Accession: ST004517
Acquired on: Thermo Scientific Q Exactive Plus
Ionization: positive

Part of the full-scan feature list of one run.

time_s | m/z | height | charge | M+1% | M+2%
577 | 477.9593 | 3.3e6 | 3 | 73 | -
577 | 466.6082 | 2.3e6 | 3 | 61 | -
577 | 716.4346 | 1.7e6 | 2 | 76 | -
577 | 701.4108 | 7.3e5 | 2 | 71 | -
577 | 707.9215 | 7.0e5 | 2 | 65 | -
578 | 473.6191 | 2.0e6 | 3 | 69 | -
578 | 480.9557 | 8.0e5 | - | - | -
578 | 467.9436 | 6.0e5 | 3 | 76 | -
578 | 475.2807 | 5.2e5 | 3 | 69 | -
579 | 552.3241 | 2.3e6 | 2 | 52 | -
579 | 462.2681 | 6.7e5 | 3 | 59 | -
579 | 744.9582 | 6.4e5 | 2 | 74 | -
580 | 712.3747 | 4.3e6 | 1 | 36 | 9
580 | 554.3276 | 2.9e6 | 2 | 52 | -
580 | 753.4711 | 2.0e6 | 2 | 68 | -
580 | 545.8140 | 1.3e6 | 2 | 48 | -
580 | 695.3483 | 6.1e5 | 1 | 36 | -
580 | 537.3006 | 5.9e5 | 2 | 51 | -
581 | 738.4479 | 1.2e6 | 2 | 75 | -
582 | 486.9591 | 3.2e6 | 3 | 79 | -
582 | 492.6346 | 3.2e6 | 3 | 76 | -
582 | 481.2836 | 2.6e6 | 3 | 65 | -
582 | 407.2439 | 1.8e6 | 2 | 33 | -
582 | 682.3278 | 1.1e6 | 1 | 31 | 9
582 | 539.3039 | 6.0e5 | 2 | 51 | -
582 | 388.1603 | 5.7e5 | - | - | -
582 | 723.4236 | 5.1e5 | 2 | 67 | -
583 | 488.2944 | 2.1e6 | 3 | 69 | -
583 | 495.6310 | 8.1e5 | - | - | -
583 | 476.9433 | 7.6e5 | 3 | 71 | -
583 | 482.6189 | 7.3e5 | 3 | 68 | -
583 | 489.9558 | 5.7e5 | 3 | 83 | -
583 | 471.2676 | 4.8e5 | 3 | 70 | -
584 | 343.1915 | 5.4e5 | 2 | 37 | -
584 | 417.2020 | 4.9e5 | 1 | 33 | -
584 | 582.8505 | 3.9e6 | 2 | 56 | -
584 | 775.4840 | 1.5e6 | 2 | 80 | -
585 | 574.3373 | 2.0e6 | 2 | 54 | -
586 | 501.6342 | 3.2e6 | 3 | 77 | -
586 | 507.3098 | 3.1e6 | 3 | 71 | -
586 | 495.9588 | 2.5e6 | 3 | 74 | -
586 | 502.9696 | 2.0e6 | 3 | 75 | -
586 | 760.4607 | 1.1e6 | 2 | 63 | -
586 | 559.3136 | 6.5e5 | 2 | 54 | -
586 | 291.1704 | 5.6e5 | 1 | 25 | -
587 | 190.0862 | 3.9e6 | 1 | 12 | -
587 | 576.3403 | 3.2e6 | 2 | 50 | -
587 | 130.0651 | 1.7e6 | - | - | -
587 | 567.8273 | 1.2e6 | 2 | 60 | -
587 | 510.3064 | 6.7e5 | - | - | -
587 | 504.6309 | 6.5e5 | 3 | 64 | -
587 | 485.9436 | 4.7e5 | 3 | 81 | -
588 | 497.2940 | 7.6e5 | 3 | 58 | -
588 | 491.6186 | 6.5e5 | 3 | 73 | -
588 | 561.3170 | 6.2e5 | 2 | 58 | -
588 | 520.6498 | 4.2e6 | 3 | 75 | -
588 | 797.4973 | 1.6e6 | 2 | 78 | -
588 | 739.3742 | 5.1e5 | 1 | 33 | -
588 | 492.9539 | 5.0e5 | 3 | 73 | -
589 | 429.2570 | 2.1e6 | 2 | 41 | -
589 | 345.0970 | 8.2e5 | 1 | 19 | -
590 | 604.8637 | 3.0e6 | 2 | 61 | -
590 | 516.3098 | 2.8e6 | 3 | 82 | -
590 | 521.9853 | 2.8e6 | 3 | 78 | -
590 | 510.6342 | 2.3e6 | 3 | 69 | -
590 | 596.3505 | 1.7e6 | 2 | 59 | -
590 | 726.3539 | 8.0e5 | 1 | 36 | -
590 | 782.4739 | 8.0e5 | 2 | 82 | -
591 | 519.3065 | 5.2e5 | 3 | 66 | -
592 | 517.6448 | 2.0e6 | 3 | 75 | -
592 | 432.1864 | 8.6e5 | 1 | 21 | -
592 | 511.9693 | 7.6e5 | 3 | 69 | -
592 | 524.9813 | 7.5e5 | - | - | -
592 | 500.6186 | 6.6e5 | 3 | 70 | -
592 | 507.6290 | 5.0e5 | 3 | 70 | -
592 | 598.3534 | 2.6e6 | 2 | 60 | -
592 | 365.2045 | 1.3e6 | 2 | 32 | -
592 | 589.8400 | 1.1e6 | 2 | 57 | -
592 | 506.2937 | 9.0e5 | 3 | 64 | -
592 | 819.5102 | 8.4e5 | 2 | 79 | -
592 | 581.3267 | 5.3e5 | 2 | 63 | -
592 | 356.6911 | 5.2e5 | 2 | 48 | -
593 | 426.1942 | 7.7e5 | 1 | 22 | -
593 | 583.3300 | 5.4e5 | 2 | 57 | -
594 | 442.3162 | 1.4e6 | 1 | 23 | -
594 | 371.2580 | 7.3e5 | 1 | 27 | -
594 | 804.4866 | 6.2e5 | 2 | 79 | -
594 | 389.2685 | 6.1e5 | - | - | -
595 | 536.6604 | 3.0e6 | 3 | 78 | -
595 | 530.9849 | 2.8e6 | 3 | 83 | -
595 | 525.3096 | 2.4e6 | 3 | 76 | -
595 | 539.6568 | 6.4e5 | - | - | -
595 | 470.2284 | 6.4e5 | 1 | 28 | -
595 | 533.9815 | 5.7e5 | 3 | 80 | -
595 | 783.4001 | 4.7e5 | 1 | 36 | -
596 | 800.4266 | 3.3e6 | 1 | 40 | 12
596 | 626.8766 | 2.9e6 | 2 | 52 | -
596 | 618.3633 | 1.5e6 | 2 | 65 | -
596 | 429.6049 | 1.1e6 | 3 | 59 | -
596 | 526.6444 | 7.9e5 | 3 | 69 | -
596 | 423.9293 | 7.1e5 | 3 | 54 | -
596 | 515.2949 | 5.8e5 | 3 | 78 | -
596 | 532.3200 | 2.0e6 | 3 | 72 | -
596 | 451.2697 | 2.0e6 | 2 | 43 | -
596 | 293.1958 | 8.1e5 | 1 | 15 | -
596 | 520.9688 | 7.8e5 | 3 | 79 | -
596 | 841.5230 | 7.3e5 | 2 | 85 | -
596 | 522.3042 | 5.0e5 | 3 | 70 | -
597 | 620.3663 | 2.7e6 | 2 | 53 | -
597 | 611.8534 | 9.6e5 | 2 | 54 | -
597 | 770.3798 | 8.7e5 | 1 | 38 | -
597 | 603.3397 | 5.4e5 | 2 | 54 | -
598 | 551.3358 | 2.7e6 | 3 | 81 | -
598 | 826.4997 | 6.1e5 | 2 | 67 | -
599 | 545.6601 | 2.8e6 | 3 | 83 | -
599 | 539.9851 | 2.2e6 | 3 | 78 | -
599 | 332.2067 | 5.5e5 | - | - | -
599 | 554.3322 | 5.4e5 | - | - | -
599 | 605.3429 | 5.3e5 | 2 | 53 | -
599 | 436.2464 | 4.7e5 | 2 | 50 | -
600 | 546.9952 | 1.8e6 | 3 | 83 | -
600 | 387.2174 | 1.5e6 | 2 | 44 | -
600 | 476.2124 | 1.0e6 | 1 | 24 | -
600 | 863.5363 | 8.1e5 | 2 | 83 | -
600 | 378.7042 | 6.9e5 | 2 | 37 | -
600 | 541.3196 | 6.7e5 | 3 | 83 | -
600 | 423.7588 | 5.8e5 | - | - | -
600 | 536.9794 | 5.4e5 | 3 | 76 | -
600 | 428.2663 | 5.0e5 | - | - | -
600 | 564.6758 | 3.4e6 | 3 | 99 | -
600 | 648.8896 | 1.8e6 | 2 | 68 | -
600 | 438.6047 | 1.4e6 | 3 | 53 | -
600 | 640.3763 | 1.2e6 | 2 | 69 | -
600 | 432.9292 | 7.1e5 | 3 | 81 | -
600 | 535.6439 | 6.9e5 | 3 | 82 | -
600 | 424.0096 | 6.0e5 | - | - | -
600 | 428.0156 | 5.8e5 | 2 | 57 | -
600 | 423.5974 | 5.6e5 | - | - | -
600 | 529.9695 | 5.3e5 | 3 | 85 | -
600 | 407.2797 | 5.0e5 | - | - | -
600 | 417.9221 | 5.0e5 | - | - | -
601 | 431.2437 | 2.9e6 | 2 | 42 | -
601 | 422.7303 | 1.7e6 | 2 | 37 | -
601 | 414.2169 | 9.8e5 | 2 | 47 | -
602 | 566.0114 | 2.5e6 | 3 | 81 | -
602 | 560.3359 | 2.5e6 | 3 | 84 | -
602 | 844.4527 | 2.4e6 | 1 | 44 | 13
602 | 642.3793 | 2.3e6 | 2 | 61 | -
602 | 554.6605 | 1.9e6 | 3 | 81 | -
602 | 254.1586 | 1.5e6 | - | - | -
602 | 633.8661 | 8.3e5 | 2 | 62 | -
602 | 625.3529 | 4.8e5 | 2 | 58 | -
603 | 569.0077 | 5.9e5 | - | - | -
604 | 590.7021 | 3.9e6 | 3 | 84 | -
604 | 585.0267 | 3.5e6 | 3 | 93 | -
604 | 579.3512 | 3.0e6 | 3 | 83 | -
604 | 473.2828 | 2.0e6 | 2 | 41 | -
604 | 470.2283 | 1.4e6 | 1 | 28 | -
604 | 451.7918 | 1.4e6 | 2 | 50 | -
604 | 439.2730 | 1.2e6 | - | - | -
604 | 452.0427 | 1.1e6 | - | - | -
604 | 434.7655 | 1.1e6 | 2 | 55 | -
604 | 439.0221 | 9.7e5 | 2 | 46 | -
604 | 435.0163 | 9.5e5 | - | - | -
604 | 443.2787 | 7.6e5 | 2 | 63 | -
604 | 443.5297 | 7.4e5 | - | - | -
604 | 447.7862 | 6.8e5 | - | - | -
604 | 544.6447 | 6.4e5 | 3 | 81 | -
604 | 447.5353 | 6.3e5 | 2 | 64 | -
604 | 885.5492 | 6.1e5 | 2 | 111 | -
604 | 464.7697 | 5.3e5 | 2 | 38 | -
604 | 561.6709 | 1.8e6 | 3 | 84 | -
604 | 670.9027 | 1.6e6 | 2 | 66 | -
604 | 555.9950 | 8.8e5 | 3 | 71 | -
604 | 662.3895 | 8.3e5 | 2 | 74 | -
604 | 814.4059 | 7.4e5 | 1 | 42 | -
604 | 627.3559 | 6.4e5 | 2 | 48 | -
604 | 550.3192 | 5.8e5 | 3 | 101 | -
604 | 432.5975 | 5.5e5 | - | - | -
605 | 384.2955 | 3.4e6 | 1 | 21 | 3
605 | 679.4159 | 3.3e6 | 2 | 68 | -
605 | 367.2691 | 2.1e6 | 1 | 19 | -
605 | 453.2801 | 1.8e6 | 3 | 67 | -
605 | 569.3361 | 1.4e6 | 3 | 84 | -
605 | 447.6047 | 1.2e6 | 3 | 67 | -
605 | 441.9292 | 7.3e5 | 3 | 72 | -
605 | 442.3162 | 6.2e5 | - | - | -
605 | 551.6546 | 5.1e5 | 3 | 73 | -
606 | 580.6868 | 2.6e6 | 3 | 77 | -
606 | 575.0113 | 2.1e6 | 3 | 88 | -
606 | 576.3462 | 2.1e6 | 3 | 77 | -
607 | 462.7986 | 3.5e6 | 2 | 46 | -
607 | 599.7024 | 3.1e6 | 3 | 95 | -
607 | 463.0494 | 2.7e6 | 2 | 29 | -
607 | 409.2307 | 1.9e6 | 2 | 43 | -
607 | 454.2852 | 1.5e6 | 2 | 36 | -
607 | 445.7721 | 1.3e6 | 2 | 45 | -
607 | 450.2797 | 1.3e6 | - | - | -
607 | 458.5419 | 1.2e6 | 2 | 48 | -
607 | 458.7928 | 1.1e6 | - | - | -
